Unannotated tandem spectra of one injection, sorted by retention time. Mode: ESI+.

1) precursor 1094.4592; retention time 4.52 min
(159.0740;37.1) (185.0919;32.1)
(230.1147;46.6) (242.1122;33.9)
(281.1138;100.0) (287.1224;31.1)
(366.1815;28.7) (384.1835;50.2)
(613.2798;68.2) (1078.6379;34.5)

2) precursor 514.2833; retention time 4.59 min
(129.1016;50.1) (143.0788;70.6)
(173.1268;61.2) (201.1214;72.2)
(202.1232;43.1) (213.0839;100.0)
(244.1636;42.0) (301.1864;75.4)
(343.1594;37.5) (344.1435;46.0)

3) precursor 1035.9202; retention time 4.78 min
(256.1640;46.6) (388.0939;33.1)
(473.1880;59.1) (501.1809;100.0)
(572.2162;87.5) (573.2256;36.4)
(643.2527;92.5) (644.2621;43.4)
(756.3396;54.4) (855.4028;42.4)

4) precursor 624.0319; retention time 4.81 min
(540.0053;11.0) (558.0150;4.4)
(622.0279;100.0)

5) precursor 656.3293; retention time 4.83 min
(110.0709;37.5) (120.0794;27.7)
(129.1015;100.0) (146.0642;43.2)
(173.0902;22.2) (187.1057;28.6)
(213.0858;26.8) (244.1653;33.3)
(549.2560;25.7) (634.3412;25.7)

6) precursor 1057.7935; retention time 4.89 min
(129.1007;100.0) (169.1341;50.9)
(186.0869;56.3) (201.1253;78.1)
(218.1144;54.0) (755.8825;61.2)
(756.3835;58.1) (756.6370;50.9)
(780.9069;54.7) (781.1559;46.8)

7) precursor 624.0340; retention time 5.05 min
(477.9894;5.7) (540.0057;13.1)
(622.0291;100.0)

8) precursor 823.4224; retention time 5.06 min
(214.1199;53.4) (247.1438;30.7)
(280.1656;30.3) (298.1754;38.6)
(394.2041;100.0) (445.2445;31.6)
(493.2766;69.7) (494.2734;32.4)
(512.2924;41.8) (610.3176;80.9)

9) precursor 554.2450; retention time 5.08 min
(201.1201;6.0) (228.1353;6.6)
(377.1795;5.4) (390.8487;7.4)
(500.2140;9.5) (510.1962;5.5)
(518.2212;16.7) (536.2350;37.8)
(537.2408;10.0) (554.2430;100.0)

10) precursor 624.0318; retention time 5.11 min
(477.9889;4.9) (540.0060;11.3)
(622.0294;100.0)

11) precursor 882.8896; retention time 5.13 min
(231.0590;40.0) (273.0726;42.6)
(388.0962;61.3) (473.1858;55.6)
(501.1844;87.3) (572.2175;100.0)
(573.2219;44.1) (643.2545;59.6)
(756.3311;28.2) (811.3030;41.4)

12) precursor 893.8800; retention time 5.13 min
(129.0653;20.9) (129.1031;23.8)
(189.0900;18.4) (231.0610;18.4)
(250.1187;23.8) (388.0999;36.4)
(473.1918;24.8) (501.1761;30.7)
(572.2247;20.1) (893.8839;100.0)

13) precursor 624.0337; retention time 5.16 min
(477.9887;4.9) (540.0062;11.7)
(622.0289;100.0)

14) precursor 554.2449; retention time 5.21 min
(500.2215;4.6) (502.2278;3.4)
(518.2192;12.0) (536.2305;27.5)
(537.2375;17.6) (538.2427;12.3)
(545.2411;4.9) (545.7457;4.2)
(552.2346;3.5) (554.2441;100.0)

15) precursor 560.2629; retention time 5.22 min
(142.0600;8.2) (355.2596;6.7)
(441.2000;6.0) (468.4141;5.7)
(484.0753;5.8) (506.2200;10.2)
(507.2380;5.8) (524.2446;10.4)
(558.2339;9.3) (560.2604;100.0)

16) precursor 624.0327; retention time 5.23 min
(477.9888;4.5) (540.0056;14.5)
(622.0288;100.0)

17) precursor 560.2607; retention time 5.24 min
(94.0293;9.0) (110.0665;18.1)
(120.0772;9.1) (129.0996;13.1)
(153.1025;8.8) (252.1091;10.1)
(515.2344;9.2) (524.2362;17.7)
(558.2462;26.0) (560.2584;100.0)

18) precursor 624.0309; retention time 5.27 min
(477.9868;4.5) (540.0048;12.6)
(558.0168;4.7) (622.0287;100.0)

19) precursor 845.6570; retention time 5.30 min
(129.1023;76.2) (149.0728;29.4)
(187.1440;61.7) (201.1231;29.0)
(215.1387;42.7) (260.1051;100.0)
(304.1140;34.7) (373.1881;35.8)
(668.8998;28.1) (732.9531;35.8)

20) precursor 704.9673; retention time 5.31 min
(120.0799;28.6) (129.1020;100.0)
(136.0753;31.9) (149.0724;29.9)
(186.1229;26.0) (187.1430;45.4)
(215.1384;25.1) (240.1339;23.6)
(260.1059;58.1) (373.1884;25.8)

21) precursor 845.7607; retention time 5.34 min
(129.1008;71.1) (136.0748;27.6)
(186.1221;19.7) (187.1436;35.0)
(215.1384;21.4) (243.1344;20.9)
(260.1058;100.0) (300.1190;27.6)
(373.1867;39.6) (669.4097;20.9)

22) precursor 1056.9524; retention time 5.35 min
(129.1009;63.7) (187.1415;40.2)
(215.1383;40.9) (260.1038;100.0)
(300.1197;32.7) (373.1859;44.2)
(401.1647;36.5) (665.8702;34.1)
(674.8829;27.6) (871.8309;29.8)

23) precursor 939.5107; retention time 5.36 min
(104.0511;36.4) (120.0792;27.0)
(129.1015;64.2) (136.0746;23.4)
(187.1422;25.5) (215.1404;22.3)
(260.1053;100.0) (300.1194;29.0)
(373.1886;36.3) (903.5065;23.3)

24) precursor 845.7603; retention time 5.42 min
(104.0519;33.2) (120.0807;32.7)
(129.1017;95.2) (149.0734;33.4)
(185.0910;33.5) (187.1416;66.9)
(215.1384;34.2) (260.1055;100.0)
(373.1898;50.0) (668.9008;33.7)

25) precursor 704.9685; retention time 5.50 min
(104.0518;22.2) (120.0788;29.2)
(129.1017;100.0) (136.0752;55.3)
(187.1444;55.9) (215.1375;23.9)
(240.1321;22.8) (244.0930;22.2)
(260.1066;55.9) (401.1658;25.8)

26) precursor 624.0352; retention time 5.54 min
(477.9889;5.7) (540.0045;13.9)
(558.0173;4.2) (622.0287;100.0)

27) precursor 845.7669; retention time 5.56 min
(104.0508;50.3) (110.0704;46.8)
(120.0791;90.7) (129.1015;100.0)
(136.0728;77.3) (187.1432;43.9)
(201.1248;64.3) (215.1387;49.9)
(229.1180;45.8) (260.1035;88.5)

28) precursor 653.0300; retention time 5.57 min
(102.0536;51.2) (110.0700;40.6)
(120.0780;38.8) (129.1014;100.0)
(136.0757;69.0) (186.1232;48.8)
(187.1404;69.4) (203.0626;38.6)
(215.1403;53.5) (260.1050;48.2)

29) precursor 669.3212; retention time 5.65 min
(110.0733;21.4) (129.1004;49.6)
(133.0602;20.7) (136.0722;19.0)
(173.1357;19.6) (473.4972;19.8)
(492.7673;19.2) (622.0233;100.0)
(623.0124;19.4) (669.3246;56.0)

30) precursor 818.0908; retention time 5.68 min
(110.0703;43.8) (120.0797;68.2)
(129.1002;100.0) (136.0747;34.6)
(159.0912;74.1) (173.1292;33.8)
(199.1020;42.8) (341.2006;33.3)
(539.2934;30.8) (708.3592;30.8)

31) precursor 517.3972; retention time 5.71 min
(126.0232;28.5) (186.1321;23.0)
(227.1401;42.9) (319.2468;24.1)
(337.2494;39.5) (338.2549;26.4)
(448.3404;74.6) (462.2658;100.0)
(463.2677;29.8) (517.4009;66.2)

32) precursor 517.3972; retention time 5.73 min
(126.0206;37.0) (208.0624;27.0)
(213.1639;29.1) (227.1425;29.8)
(319.2387;51.9) (337.2501;82.4)
(462.2644;100.0) (463.2665;20.9)
(480.2701;23.0) (517.4009;31.7)

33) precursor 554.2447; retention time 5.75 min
(257.1298;1.9) (408.2362;1.8)
(500.2071;3.8) (518.2286;6.0)
(519.2274;1.9) (521.2805;1.8)
(536.2346;10.2) (537.2303;6.0)
(552.2323;2.5) (554.2435;100.0)

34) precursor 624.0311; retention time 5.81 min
(477.9886;5.8) (540.0045;12.3)
(558.0134;5.7) (622.0286;100.0)

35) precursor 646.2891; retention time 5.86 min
(120.0878;20.1) (129.1021;10.3)
(212.1036;14.8) (432.2228;11.1)
(554.2448;100.0) (555.2475;32.9)
(556.2498;17.2) (572.2485;13.2)
(626.3214;10.1) (644.0108;19.8)

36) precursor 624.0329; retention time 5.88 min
(477.9886;5.7) (540.0064;14.9)
(558.0161;4.5) (622.0289;100.0)

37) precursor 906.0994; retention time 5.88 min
(120.0795;56.7) (129.1004;100.0)
(159.0921;43.8) (181.0952;36.5)
(201.1164;36.0) (227.0993;32.5)
(228.1317;67.0) (337.2499;45.2)
(536.2585;32.5) (756.4136;49.0)

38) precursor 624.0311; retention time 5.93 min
(477.9890;4.7) (540.0061;12.7)
(622.0287;100.0)

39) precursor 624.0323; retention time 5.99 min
(477.9898;5.3) (540.0060;15.3)
(558.0179;5.1) (622.0291;100.0)

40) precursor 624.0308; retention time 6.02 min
(477.9899;4.9) (540.0058;13.6)
(558.0153;4.6) (622.0288;100.0)

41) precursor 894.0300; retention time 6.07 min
(110.0715;23.0) (120.0793;86.2)
(129.1023;100.0) (136.0741;39.6)
(147.0744;22.5) (159.0900;29.4)
(197.1322;29.7) (204.0895;26.5)
(615.3171;24.6) (662.3317;23.0)

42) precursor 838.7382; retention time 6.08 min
(110.0728;23.4) (120.0792;100.0)
(129.1010;76.9) (136.0738;64.9)
(159.0925;37.8) (173.1261;24.7)
(187.0724;28.2) (215.1404;23.6)
(261.1227;32.7) (395.1826;24.7)

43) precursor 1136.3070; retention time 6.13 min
(105.0623;39.2) (110.0685;44.7)
(120.0810;83.4) (129.0998;100.0)
(136.0779;51.0) (191.1200;40.1)
(292.1346;36.5) (527.4700;44.7)
(546.4957;39.2) (629.8323;36.8)

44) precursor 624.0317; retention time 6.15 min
(477.9889;5.3) (540.0049;10.3)
(558.0153;4.7) (622.0290;100.0)

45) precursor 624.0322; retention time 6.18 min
(477.9894;6.2) (540.0051;13.1)
(622.0287;100.0)

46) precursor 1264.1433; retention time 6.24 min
(110.0714;38.0) (120.0797;100.0)
(187.1077;56.2) (191.1164;47.2)
(527.2675;32.7) (546.6825;36.9)
(550.2659;37.7) (578.3001;37.2)
(662.0861;34.8) (740.8744;33.0)

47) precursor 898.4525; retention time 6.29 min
(110.0696;26.4) (120.0786;70.9)
(129.1027;100.0) (136.0746;34.8)
(159.0762;46.0) (223.1664;29.5)
(243.1377;27.2) (265.1148;24.9)
(383.2213;26.0) (486.2276;25.1)

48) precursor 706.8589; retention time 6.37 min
(110.0710;43.6) (120.0805;43.9)
(129.1012;100.0) (136.0749;37.1)
(173.1268;60.0) (187.1438;48.8)
(201.1232;56.2) (245.1278;33.8)
(604.3924;42.8) (618.3654;38.2)

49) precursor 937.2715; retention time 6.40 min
(129.1009;100.0) (136.0746;58.5)
(159.0922;42.3) (186.1258;24.5)
(187.1416;53.4) (211.1448;31.0)
(240.1352;27.2) (256.1292;32.2)
(284.1660;40.2) (314.1633;25.5)

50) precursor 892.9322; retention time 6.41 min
(110.0720;54.6) (120.0794;79.0)
(129.1010;100.0) (136.0741;49.6)
(169.0944;36.6) (202.1236;35.8)
(233.1680;38.1) (243.1328;36.8)
(258.1082;37.4) (428.2649;36.8)

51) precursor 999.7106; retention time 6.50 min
(110.0690;39.1) (120.0794;57.9)
(129.1009;100.0) (136.0736;38.9)
(159.0888;47.8) (185.1667;36.1)
(186.1259;29.3) (204.0866;32.3)
(235.1152;28.6) (767.4346;29.6)

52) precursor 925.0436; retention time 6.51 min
(120.0798;38.2) (129.1008;100.0)
(130.0635;41.3) (136.0728;44.0)
(183.1488;28.3) (201.1249;33.8)
(215.1370;30.0) (244.1289;28.3)
(886.4453;27.8) (921.9924;28.6)

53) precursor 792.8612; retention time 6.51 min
(110.0705;84.8) (120.0797;75.3)
(129.1023;100.0) (136.0755;49.9)
(185.1626;19.4) (186.1244;19.4)
(201.1221;20.2) (215.1374;23.6)
(226.1197;23.1) (240.1343;23.6)

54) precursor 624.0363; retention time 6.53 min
(477.9872;4.7) (540.0045;11.7)
(622.0282;100.0)

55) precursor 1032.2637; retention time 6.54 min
(120.0803;58.4) (129.1011;100.0)
(159.0907;46.3) (201.1196;67.5)
(237.1151;59.5) (243.1381;55.6)
(376.1656;50.8) (457.2083;42.3)
(764.4212;41.3) (905.9952;45.2)

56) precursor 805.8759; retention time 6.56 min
(102.0545;25.7) (110.0686;20.7)
(129.1010;100.0) (136.0746;27.7)
(197.1654;13.4) (213.0880;16.0)
(215.1361;17.7) (240.0971;14.8)
(240.1333;28.4) (242.1855;13.4)

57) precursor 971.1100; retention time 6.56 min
(102.0531;28.4) (110.0694;29.7)
(129.1013;100.0) (130.1044;21.7)
(136.0732;47.9) (183.1128;24.8)
(240.0973;22.4) (240.1328;45.5)
(242.1945;23.5) (244.1254;29.5)

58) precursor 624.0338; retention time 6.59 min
(477.9861;4.7) (540.0047;13.0)
(558.0166;5.2) (622.0272;100.0)

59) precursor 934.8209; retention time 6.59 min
(102.0543;22.8) (110.0708;55.4)
(129.1012;100.0) (136.0744;42.4)
(155.0810;22.3) (173.1300;27.6)
(195.1116;26.3) (240.1326;25.5)
(241.0782;24.2) (259.0919;22.1)

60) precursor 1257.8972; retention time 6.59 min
(110.0683;32.3) (120.0784;100.0)
(129.1021;43.2) (136.0721;25.2)
(211.1439;19.7) (524.0710;17.8)
(687.1009;17.8) (687.3553;17.9)
(1250.7812;20.7) (1254.6344;18.3)

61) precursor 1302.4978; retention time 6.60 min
(120.0794;100.0) (129.1016;52.9)
(136.0753;34.0) (157.1321;15.7)
(183.1512;14.2) (201.1232;26.0)
(226.1560;26.0) (284.1209;24.5)
(334.1407;18.4) (1302.4794;20.2)

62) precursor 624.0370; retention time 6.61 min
(477.9900;4.9) (540.0046;13.0)
(558.0132;4.9) (622.0281;100.0)

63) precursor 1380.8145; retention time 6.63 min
(120.0797;100.0) (129.1018;71.5)
(136.0737;49.2) (226.1554;32.0)
(284.1218;38.2) (464.2789;33.1)
(1358.9586;31.5) (1359.0398;46.0)
(1359.1896;62.0) (1359.3422;42.3)

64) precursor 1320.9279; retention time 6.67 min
(120.0802;50.9) (129.1017;100.0)
(136.0743;33.0) (183.1487;28.4)
(201.0865;31.4) (243.1354;28.4)
(466.2319;28.1) (555.8953;37.5)
(1306.6527;30.0) (1311.5637;28.8)

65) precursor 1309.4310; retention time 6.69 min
(120.0805;100.0) (129.1002;57.0)
(136.0767;56.1) (185.1324;27.4)
(242.1416;29.5) (550.2954;29.7)
(622.0196;34.2) (775.4060;27.6)
(969.4989;31.4) (1295.1888;28.5)

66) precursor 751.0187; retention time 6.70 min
(110.0696;48.5) (120.0815;26.3)
(129.0630;25.7) (129.1006;100.0)
(155.1192;22.1) (167.0835;20.0)
(174.0579;20.2) (240.1311;41.0)
(299.1369;20.3) (456.2208;21.3)

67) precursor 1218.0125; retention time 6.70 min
(110.0704;39.7) (120.0788;100.0)
(129.1003;58.6) (191.1220;31.4)
(201.1246;32.3) (211.1439;39.2)
(284.1253;32.1) (555.6844;48.3)
(661.8276;38.5) (694.3579;35.1)

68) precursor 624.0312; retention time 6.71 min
(477.9872;5.0) (540.0058;14.3)
(558.0143;4.9) (622.0283;100.0)

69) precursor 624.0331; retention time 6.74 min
(477.9890;4.7) (540.0034;13.2)
(558.0136;5.7) (622.0286;100.0)

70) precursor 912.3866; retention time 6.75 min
(120.0795;71.8) (129.1009;70.7)
(136.0744;100.0) (169.0976;32.0)
(171.1087;30.8) (197.1240;33.7)
(227.1769;34.5) (240.1341;41.0)
(243.1361;45.0) (499.2944;32.4)

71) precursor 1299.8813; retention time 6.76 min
(101.0652;32.8) (120.0792;100.0)
(129.1023;66.1) (136.0757;80.4)
(183.1454;31.0) (226.1589;42.6)
(276.1369;29.6) (682.6187;51.3)
(1103.2610;33.1) (1293.4912;30.4)

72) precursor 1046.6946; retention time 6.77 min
(110.0706;28.6) (120.0785;46.8)
(129.1007;100.0) (136.0746;29.0)
(159.0905;23.0) (169.1334;31.3)
(200.1392;30.4) (201.1225;21.8)
(473.2458;20.8) (664.3491;24.3)

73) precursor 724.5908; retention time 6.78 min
(110.0711;33.3) (120.0796;47.1)
(129.1016;100.0) (136.0756;46.1)
(159.0904;30.3) (169.0970;22.7)
(183.1485;19.1) (187.1081;20.9)
(201.1207;35.6) (282.1841;20.2)

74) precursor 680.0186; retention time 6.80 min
(110.0695;56.9) (120.0799;54.1)
(129.1003;100.0) (136.0748;37.7)
(166.0609;59.0) (169.0958;47.7)
(237.1332;65.0) (251.1483;33.1)
(265.1169;32.9) (622.0286;40.0)

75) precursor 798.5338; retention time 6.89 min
(110.0693;20.6) (120.0792;47.3)
(129.1014;100.0) (136.0752;53.7)
(159.0872;25.2) (169.1354;22.1)
(173.0936;23.4) (183.1132;21.8)
(185.1276;26.3) (215.1379;21.3)

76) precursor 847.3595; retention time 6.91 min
(110.0708;35.9) (120.0791;33.6)
(129.1027;100.0) (130.1038;20.3)
(136.0745;70.5) (155.0780;22.1)
(169.1351;20.8) (171.1112;22.1)
(173.1270;21.7) (197.1248;22.7)

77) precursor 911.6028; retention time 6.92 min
(120.0803;43.0) (129.1007;94.7)
(136.0752;100.0) (197.1280;24.9)
(213.0845;25.3) (216.1295;28.3)
(227.0991;37.5) (240.1296;28.1)
(243.1320;26.6) (459.2451;32.8)

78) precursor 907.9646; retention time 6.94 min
(110.0704;62.0) (120.0791;68.7)
(129.1004;100.0) (136.0736;42.0)
(159.0915;57.1) (240.1341;34.4)
(242.1846;40.1) (244.0896;48.5)
(417.1964;40.6) (442.2572;33.9)

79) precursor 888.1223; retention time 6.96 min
(120.0788;100.0) (121.0813;27.1)
(129.1007;67.9) (136.0757;75.2)
(159.0899;30.0) (173.1257;40.4)
(199.1066;28.8) (209.0902;32.5)
(216.0981;28.5) (244.0916;60.3)

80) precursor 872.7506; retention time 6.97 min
(110.0724;30.8) (120.0793;39.0)
(129.1004;100.0) (136.0748;51.6)
(156.0717;27.4) (159.0892;42.4)
(169.1005;28.6) (201.1258;27.2)
(216.0959;27.6) (243.1263;29.7)

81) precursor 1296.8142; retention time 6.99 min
(120.0802;54.7) (226.0822;34.6)
(229.0824;49.1) (231.1010;29.5)
(244.0927;100.0) (246.1075;31.3)
(357.1402;95.1) (357.1728;70.9)
(442.2353;33.0) (470.2272;55.1)

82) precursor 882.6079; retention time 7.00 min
(110.0696;39.6) (120.0797;100.0)
(129.1011;58.0) (136.0753;62.0)
(159.0910;58.4) (169.0992;50.5)
(185.1647;44.0) (244.0922;72.7)
(288.1316;39.6) (357.1510;44.3)

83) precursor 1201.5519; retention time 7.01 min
(120.0801;48.3) (229.0811;45.5)
(244.0923;98.8) (246.1080;36.8)
(319.1965;32.3) (357.1399;100.0)
(358.1467;26.2) (470.2227;47.7)
(709.3289;26.1) (808.3888;25.7)

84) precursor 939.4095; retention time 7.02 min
(110.0671;30.3) (120.0798;100.0)
(129.1013;72.2) (136.0765;70.9)
(159.0889;54.4) (173.1251;30.3)
(227.0999;35.7) (229.0813;38.2)
(244.0915;51.7) (423.3610;31.9)

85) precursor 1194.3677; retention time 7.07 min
(120.0779;39.5) (129.1001;32.3)
(136.0759;38.5) (159.0766;37.0)
(186.0901;29.7) (244.0933;100.0)
(246.1077;35.4) (250.1205;48.6)
(357.1377;45.7) (470.2229;69.8)

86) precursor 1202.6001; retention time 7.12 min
(120.0805;47.5) (129.1001;33.0)
(138.0574;26.1) (229.0836;27.6)
(231.1001;32.8) (244.0918;100.0)
(357.1410;55.1) (428.1541;25.5)
(450.2433;28.9) (470.2189;32.1)

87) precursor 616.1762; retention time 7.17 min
(115.9590;3.8) (450.0540;3.4)
(477.9900;3.4) (498.1464;4.1)
(499.1581;3.7) (557.1631;38.1)
(558.1640;22.7) (559.1707;7.3)
(614.1724;12.0) (616.1765;100.0)

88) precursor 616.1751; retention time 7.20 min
(499.1495;1.8) (544.1454;2.2)
(555.1658;3.8) (556.1713;1.9)
(557.1627;44.3) (558.1677;17.2)
(559.1614;5.7) (614.1790;6.6)
(616.1744;100.0)

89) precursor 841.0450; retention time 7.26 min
(103.0558;24.9) (110.0702;37.3)
(120.0792;33.8) (129.1011;52.5)
(136.0748;100.0) (159.0902;30.8)
(233.1263;26.6) (240.1357;37.3)
(616.1790;31.0) (720.3791;29.6)

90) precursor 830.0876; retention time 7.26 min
(110.0712;56.0) (120.0797;100.0)
(129.1020;90.3) (136.0743;99.5)
(159.0922;34.4) (171.1112;38.9)
(173.1284;73.8) (226.1203;33.4)
(229.1242;45.8) (628.3201;39.6)

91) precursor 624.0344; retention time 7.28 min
(477.9894;6.3) (540.0056;12.4)
(558.0170;5.1) (622.0287;100.0)

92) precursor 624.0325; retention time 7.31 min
(477.9864;4.1) (540.0047;13.0)
(558.0133;4.9) (622.0283;100.0)

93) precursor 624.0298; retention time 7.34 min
(477.9887;6.0) (540.0032;12.3)
(558.0152;4.5) (622.0291;100.0)

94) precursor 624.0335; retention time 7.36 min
(393.9689;4.6) (477.9898;4.8)
(540.0068;12.8) (558.0134;4.7)
(622.0293;100.0)

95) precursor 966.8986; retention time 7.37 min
(110.0695;66.6) (120.0806;100.0)
(129.1009;92.0) (159.0895;38.7)
(183.1122;35.3) (197.1272;50.4)
(199.0731;36.6) (215.1388;39.0)
(226.1146;57.0) (227.1032;34.2)

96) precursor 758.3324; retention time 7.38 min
(110.0717;33.8) (120.0788;52.8)
(129.1017;100.0) (136.0747;52.0)
(159.0912;33.3) (199.1084;33.8)
(207.1109;33.3) (215.1366;36.6)
(272.1605;47.5) (343.2397;31.8)

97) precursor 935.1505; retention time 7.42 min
(110.0690;38.1) (120.0794;100.0)
(129.1008;41.2) (136.0749;61.6)
(183.1134;48.3) (201.1200;33.8)
(216.1473;34.3) (240.1312;52.0)
(283.1395;32.8) (295.1057;32.5)

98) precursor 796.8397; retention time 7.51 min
(110.0714;27.6) (120.0784;71.7)
(129.1022;100.0) (130.0643;26.6)
(136.0755;65.7) (171.0730;25.0)
(173.0917;25.5) (173.1304;23.6)
(187.1488;26.6) (226.1199;26.6)

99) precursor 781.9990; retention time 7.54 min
(110.0686;19.1) (120.0794;29.3)
(129.1021;100.0) (136.0725;47.8)
(159.0919;40.0) (215.1143;17.7)
(223.0998;23.8) (226.1466;22.5)
(235.1262;23.1) (267.1150;21.7)

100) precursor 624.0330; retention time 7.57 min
(393.9689;4.6) (477.9893;4.4)
(540.0063;14.4) (558.0141;5.8)
(622.0285;100.0)

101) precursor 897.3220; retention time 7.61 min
(104.0513;42.9) (110.0700;61.9)
(120.0814;100.0) (129.1008;98.4)
(186.1235;36.8) (201.1238;55.5)
(203.0914;33.2) (215.1452;33.0)
(353.2291;32.3) (372.1950;32.7)

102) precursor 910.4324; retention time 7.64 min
(102.0515;35.7) (110.0701;28.9)
(120.0789;57.3) (129.1014;58.4)
(136.0744;100.0) (204.0812;25.1)
(214.1251;26.5) (227.1000;30.3)
(233.1666;29.2) (235.1076;37.5)

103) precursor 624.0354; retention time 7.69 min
(477.9886;6.1) (540.0057;13.3)
(558.0142;5.5) (622.0286;100.0)

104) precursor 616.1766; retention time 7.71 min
(148.0049;22.7) (228.1080;14.7)
(393.9682;18.9) (401.0815;17.2)
(498.1408;15.3) (555.1448;15.5)
(557.1624;42.6) (558.1587;26.9)
(614.1708;18.3) (616.1750;100.0)

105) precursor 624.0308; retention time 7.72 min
(477.9858;4.3) (540.0049;11.6)
(622.0287;100.0)

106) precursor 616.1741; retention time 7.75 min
(129.1021;16.2) (158.0872;10.3)
(213.9661;9.7) (325.0071;12.4)
(457.3207;9.7) (498.1478;9.8)
(557.1635;34.4) (558.1652;11.3)
(561.3377;12.2) (616.1736;100.0)

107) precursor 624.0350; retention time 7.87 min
(477.9868;5.2) (540.0055;11.6)
(558.0149;4.7) (622.0281;100.0)

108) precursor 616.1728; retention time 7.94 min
(262.9547;18.1) (384.9025;14.8)
(405.8669;14.6) (520.3879;14.8)
(539.9986;17.7) (557.1581;26.8)
(558.1666;15.6) (598.3451;15.2)
(614.1847;19.0) (616.1738;100.0)

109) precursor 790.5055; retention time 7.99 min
(120.0803;100.0) (129.1010;94.0)
(136.0744;67.9) (159.0899;41.3)
(215.1398;61.1) (219.1170;39.9)
(231.1013;39.4) (443.2120;31.5)
(656.8632;33.7) (669.3787;44.3)

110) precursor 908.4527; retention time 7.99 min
(120.0796;90.3) (129.1017;29.7)
(136.0740;100.0) (155.0832;30.2)
(159.0913;61.3) (169.1328;38.0)
(200.1416;29.4) (226.1181;40.8)
(588.3006;26.4) (870.4547;27.1)

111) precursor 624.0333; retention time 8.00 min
(393.9693;4.2) (475.9933;4.2)
(477.9889;6.2) (540.0049;13.7)
(558.0141;5.9) (622.0281;100.0)
(624.0338;4.5)

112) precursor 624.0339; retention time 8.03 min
(477.9902;5.4) (540.0043;12.8)
(558.0144;4.2) (622.0285;100.0)

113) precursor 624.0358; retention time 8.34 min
(477.9883;5.2) (540.0044;13.9)
(558.0167;4.2) (622.0297;100.0)

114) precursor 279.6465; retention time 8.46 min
(104.1059;33.2) (112.9902;43.5)
(118.9216;22.5) (124.9989;37.9)
(136.9303;55.1) (154.9406;20.4)
(162.9464;46.4) (180.9574;29.7)
(184.0738;100.0) (192.9557;27.0)

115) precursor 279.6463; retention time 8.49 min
(104.1062;57.8) (112.9902;29.8)
(118.9200;26.6) (124.9969;35.5)
(136.9298;53.4) (154.9397;35.1)
(162.9464;63.4) (180.9564;40.1)
(184.0723;100.0) (192.9580;18.8)

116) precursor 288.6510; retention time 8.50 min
(98.9812;27.8) (136.9300;79.0)
(162.9492;29.1) (179.0354;24.8)
(180.9044;24.6) (180.9605;30.2)
(184.0715;100.0) (192.9532;24.2)
(240.0956;27.0) (256.0051;31.3)

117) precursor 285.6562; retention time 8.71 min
(104.1062;48.1) (112.9895;51.1)
(118.9182;39.3) (124.9982;28.1)
(136.9294;100.0) (162.9478;44.0)
(180.9563;41.5) (184.0720;79.3)
(192.9571;49.6) (210.9684;40.9)

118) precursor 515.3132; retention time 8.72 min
(104.1062;32.6) (146.9806;19.4)
(162.9429;5.4) (184.0730;7.2)
(313.2732;20.1) (459.2471;100.0)
(460.2480;15.5) (478.3309;6.6)
(485.7699;5.4) (515.3092;7.3)

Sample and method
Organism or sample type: Mus musculus
Instrument: maXis
Preparation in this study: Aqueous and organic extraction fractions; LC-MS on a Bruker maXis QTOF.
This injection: extract: aqueous
Project: Mouse dataset
Keywords: Mouse
